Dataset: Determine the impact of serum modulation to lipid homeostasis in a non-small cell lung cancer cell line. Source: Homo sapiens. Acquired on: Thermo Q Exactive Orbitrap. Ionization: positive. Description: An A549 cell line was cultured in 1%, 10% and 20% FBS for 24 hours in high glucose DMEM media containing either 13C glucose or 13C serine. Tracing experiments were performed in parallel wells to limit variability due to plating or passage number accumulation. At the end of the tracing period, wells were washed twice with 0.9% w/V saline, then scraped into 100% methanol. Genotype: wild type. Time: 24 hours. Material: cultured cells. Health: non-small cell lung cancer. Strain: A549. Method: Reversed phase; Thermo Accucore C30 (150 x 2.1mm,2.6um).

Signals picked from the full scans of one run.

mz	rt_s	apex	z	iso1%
630.191	647	6.1e4	-	-
629.194	651	9.7e4	-	-
244.190	661	8.2e4	-	-
226.180	661	7.2e4	-	-
408.308	662	1.1e5	1	24
228.195	662	9.0e4	-	-
520.395	668	7.0e4	-	-
544.421	691	8.1e4	-	-
284.294	708	1.6e5	-	-
244.190	709	1.3e5	-	-
646.473	709	6.0e4	-	-
501.371	710	8.5e4	-	-
228.195	711	1.5e5	-	-
408.308	712	9.7e4	-	-
578.436	740	7.6e4	-	-
395.388	740	6.8e4	-	-
582.206	741	1.0e5	-	-
631.192	746	7.6e4	-	-
630.191	751	1.9e5	-	-
656.225	762	8.8e4	-	-
340.393	764	7.4e4	-	-
358.367	776	1.3e5	-	-
542.404	776	1.1e5	-	-
491.373	776	7.3e4	-	-
547.360	776	1.2e5	-	-
826.618	777	1.7e5	1	54
819.516	778	1.3e5	1	49
454.292	778	1.4e5	1	27
446.119	781	7.3e4	-	-
298.310	783	6.6e4	-	-
311.294	790	8.2e4	-	-
523.204	792	6.3e4	-	-
416.373	793	2.0e5	-	-
522.204	794	1.9e5	-	-
312.326	797	1.0e5	1	22
521.117	804	6.9e4	-	-
538.145	805	1.7e5	-	-
539.144	815	6.3e4	-	-
336.325	818	1.0e5	-	-
393.297	827	1.5e5	-	-
730.243	827	9.5e4	-	-
705.211	829	1.4e5	-	-
342.336	845	1.1e5	1	24
746.519	848	1.0e5	-	-
597.222	860	1.6e5	-	-
327.344	860	9.5e4	-	-
298.310	861	2.0e5	1	20
357.383	863	2.4e5	1	22
749.543	863	6.4e4	-	-
437.435	864	8.6e4	-	-
454.461	865	7.2e4	-	-
519.138	866	8.3e4	1	39
598.219	868	1.1e5	-	-
552.196	879	1.2e5	-	-
424.363	879	6.6e4	-	-
630.330	881	7.0e4	-	-
678.505	886	8.6e4	1	42
623.386	887	6.2e4	-	-
758.284	890	7.3e4	-	-
615.159	890	6.8e4	-	-
776.295	891	8.4e4	-	-
804.262	891	1.0e5	1	65
779.230	892	2.2e5	-	-
590.228	892	1.8e5	-	-
326.128	892	1.7e5	-	-
645.272	892	1.5e5	-	-
389.250	892	1.2e5	-	-
519.241	892	1.1e5	-	-
819.338	892	1.1e5	1	35
271.114	892	1.1e5	-	-
821.354	892	6.9e4	-	-
774.280	892	1.9e5	1	31
407.269	892	1.3e5	-	-
352.232	892	1.2e5	-	-
780.229	895	9.3e4	-	-
697.656	896	7.7e4	-	-
250.038	896	7.3e4	-	-
728.521	897	1.8e5	1	40
441.297	898	2.2e5	-	-
446.398	898	6.8e4	-	-
465.376	900	8.3e4	-	-
321.314	903	2.4e5	-	-
420.318	903	1.2e5	-	-
675.675	904	1.9e5	-	-
890.563	904	2.7e5	1	54
889.498	904	9.7e4	1	66
887.553	904	9.2e4	1	54
385.273	905	1.0e5	-	-
630.330	905	8.0e4	-	-
388.283	905	6.2e4	-	-
895.518	905	6.2e4	1	54
488.394	907	8.3e4	-	-
704.521	907	6.1e4	1	57
443.225	910	6.1e4	-	-
425.214	911	7.9e4	-	-
361.326	912	2.6e5	-	-
376.297	914	1.2e5	-	-
676.679	915	1.1e5	-	-
433.331	915	8.0e4	-	-
341.156	916	6.9e4	-	-
710.490	917	6.8e4	-	-
356.371	918	8.5e4	-	-
442.301	920	6.7e4	-	-
630.331	922	9.0e4	-	-
294.191	926	8.8e4	-	-
672.238	928	1.4e5	1	48
267.120	931	6.1e4	-	-
671.241	932	2.6e5	-	-
434.169	939	1.1e5	-	-
697.478	940	6.1e4	-	-
791.307	941	6.1e4	-	-
696.474	942	1.4e5	-	-
880.281	944	7.7e4	-	-
878.281	946	1.2e5	1	82
724.505	946	1.8e5	1	53
626.215	947	1.7e5	-	-
679.447	947	2.3e5	1	48
627.214	949	7.9e4	-	-
855.246	949	6.1e4	-	-
649.400	950	7.6e4	1	43
447.346	952	8.0e4	-	-
508.188	957	1.6e5	-	-
499.366	957	6.1e4	-	-
496.508	958	1.1e5	-	-
479.482	958	1.0e5	-	-
791.306	958	6.8e4	-	-
683.532	959	1.1e5	1	62
686.541	960	6.6e4	1	65
690.554	960	6.1e4	-	-
700.534	960	6.2e4	-	-
647.421	961	7.6e4	-	-
526.518	966	6.1e4	-	-
454.108	967	6.4e4	-	-
630.331	969	8.3e4	-	-
728.520	970	6.3e4	-	-
469.365	971	2.3e5	1	47
492.440	971	9.6e4	1	41
844.578	974	9.0e4	-	-
781.546	975	8.4e4	1	49
679.555	975	6.1e4	-	-
838.558	975	1.3e5	1	50
774.280	975	1.0e5	-	-
819.338	975	8.0e4	-	-
791.307	976	1.5e5	1	30
796.262	976	6.5e4	-	-
776.296	976	6.0e4	-	-
697.524	976	1.2e5	1	43
681.563	976	8.9e4	-	-
683.569	977	1.0e5	1	46
683.522	979	9.8e4	-	-
1373.825	979	6.9e4	1	73
684.526	980	1.6e5	-	-
778.535	980	6.0e4	-	-
693.556	981	1.4e5	1	59
689.542	981	2.3e5	1	62
681.515	981	2.3e5	-	-
687.535	981	2.2e5	-	-
686.533	981	1.8e5	-	-
688.539	981	1.8e5	-	-
682.519	981	1.6e5	-	-
685.529	982	1.6e5	-	-
697.569	982	9.3e4	1	54
680.511	983	6.8e4	-	-
544.457	984	1.2e5	-	-
516.425	986	2.1e5	1	32
807.563	987	2.1e5	-	-
705.571	987	7.4e4	-	-
709.585	988	1.8e5	1	39
707.578	988	1.5e5	1	49
804.552	988	1.3e5	1	52
713.598	988	1.4e5	-	-
953.301	988	1.3e5	1	67
732.596	988	1.1e5	1	38
413.120	988	1.0e5	-	-
521.381	988	8.7e4	-	-
723.540	989	2.1e5	1	41
854.568	989	1.4e5	1	64
952.300	989	1.3e5	-	-
714.555	991	2.6e5	-	-
719.571	991	1.9e5	-	-
725.591	991	6.9e4	-	-
857.578	991	6.1e4	-	-
711.545	993	2.4e5	-	-
744.561	993	6.9e4	-	-
388.354	994	7.4e4	-	-
755.541	994	7.3e4	-	-
642.628	995	9.8e4	1	45
729.542	995	9.7e4	-	-
540.503	995	7.2e4	-	-
577.468	995	9.4e4	-	-
757.547	996	1.5e5	1	50
367.376	996	1.2e5	-	-
694.537	996	9.1e4	-	-
754.537	997	1.5e5	-	-
880.585	997	6.3e4	1	66
576.464	997	2.4e5	-	-
710.541	999	2.0e5	-	-
716.562	999	2.0e5	-	-
720.575	999	8.2e4	-	-
718.568	999	1.2e5	-	-
